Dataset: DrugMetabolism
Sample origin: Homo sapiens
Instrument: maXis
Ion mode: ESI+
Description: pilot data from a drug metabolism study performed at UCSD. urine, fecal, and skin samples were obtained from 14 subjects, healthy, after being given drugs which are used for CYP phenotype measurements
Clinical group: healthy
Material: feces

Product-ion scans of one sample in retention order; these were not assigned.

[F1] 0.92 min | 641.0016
strong (>30%): 640.9980 602.0316 544.1253 497.0059 515.9801 150.0703 166.0850 429.5017 442.1936 478.9437 497.4685 567.6827 255.0931 581.7314 365.1454 368.0327 420.8228 338.1035 377.9523 497.0806 582.0403 422.9739 541.0209 562.9757

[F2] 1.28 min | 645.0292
strong (>30%): 481.5310 496.0503 623.0290 416.8651 579.1036 337.1089 485.8474 444.9258 446.2098 417.0770 558.9301 573.8869 643.2342 499.9934 498.9271 514.1484 519.0558 577.5511

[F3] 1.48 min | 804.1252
strong (>30%): 183.0979
medium (5-30%): 644.0046 184.1037 645.0152 369.0483 181.0803 697.8375 739.6075 521.8182 376.9382 398.9046 580.9340 622.0441
weak (<5%): 632.7875 195.0999 227.9079 378.9449 674.7537 537.0638 302.0276 337.1052 482.9504 600.8931 754.9642 227.0791 480.0021 539.9670 732.9879 762.5308 415.9629 698.8573 741.3841 754.0877

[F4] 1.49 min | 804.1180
strong (>30%): 183.0993
medium (5-30%): 644.0116 184.1123 182.9429 600.3849 634.2833
weak (<5%): 696.3752 598.4538 389.9634 782.0247 686.9316 705.9831 595.5270 185.1017 606.4185 267.0489 582.9058 461.5347 629.6122 539.9638 622.0260 640.3011 183.2117 431.9126 763.9866 541.8024 644.9946 421.0192 502.9677 643.0616 557.0034 662.7213

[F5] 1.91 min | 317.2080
strong (>30%): 149.0588 150.0591
medium (5-30%): 105.0306 317.2114 272.1335 170.1082
weak (<5%): 273.0466 160.0809 298.1184 283.0733 214.9162 203.1102 271.0900 169.0787 225.0845 307.9498 252.0630 230.8907

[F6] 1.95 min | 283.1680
strong (>30%): 283.1638
medium (5-30%): 183.1059 217.1030 268.1445 251.3074 145.0484 245.8929 136.9307 137.0713 202.1343 275.0987 184.1156 192.0081 247.2470 223.0111
weak (<5%): 146.9547 196.1028

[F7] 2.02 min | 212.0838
strong (>30%): 149.0578 154.0588 212.0839 196.0648 105.0349
medium (5-30%): 81.0309 127.0046 141.0387 181.0498 190.0557 84.0750 165.0574 195.0710 176.0653 131.0852

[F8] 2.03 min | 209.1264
strong (>30%): 209.1259 149.0580 154.0596 105.0325
medium (5-30%): 169.0788 196.0607 184.1191 101.0493 165.0629 168.9472 164.1042 142.0576 177.8387

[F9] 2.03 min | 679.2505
strong (>30%): 365.1370 337.1053
medium (5-30%): 366.1359 338.1089 367.1479 185.0781 546.1378 418.7069 575.0045 523.1800 297.0841 269.9769 542.1595 203.0917 294.9543 509.1483 534.0740 653.7994 130.0797 221.0982 261.1336 335.0864 365.6935 365.8148 379.0551 604.0631 667.0139
weak (<5%): 469.1735 477.2039 129.0554 163.0738 573.0916 590.5155 636.9680 339.1447 368.1719

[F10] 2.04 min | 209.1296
strong (>30%): 209.1293 149.0566
medium (5-30%): 196.0592 184.9675 185.0949 196.9713 125.0831 149.1009 153.1251 105.0322 124.0140 190.9321 150.9376 196.1223 143.9947 154.0527

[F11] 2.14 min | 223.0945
strong (>30%): 223.0959
medium (5-30%): 170.0525 197.1051 85.1007 182.0908
weak (<5%): 205.0729 202.0642 206.1282 210.9832 105.0333 84.0774 205.0509 140.0436 161.1303 208.0913

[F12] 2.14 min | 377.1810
strong (>30%): 377.1805
medium (5-30%): 149.0572 116.0659 375.1157 235.1369 315.1128 130.0853 331.0968
weak (<5%): 290.1309 329.0706 356.2211 159.0473 263.1430 338.1387 136.0642 127.0358 187.0887 197.1323 217.0957 278.0979 133.0860 150.0594 186.0717 255.1366 131.0009 251.0207 258.0665 341.6593 241.1083 359.1468 360.1349 331.0427 239.0797 166.1284 329.0251
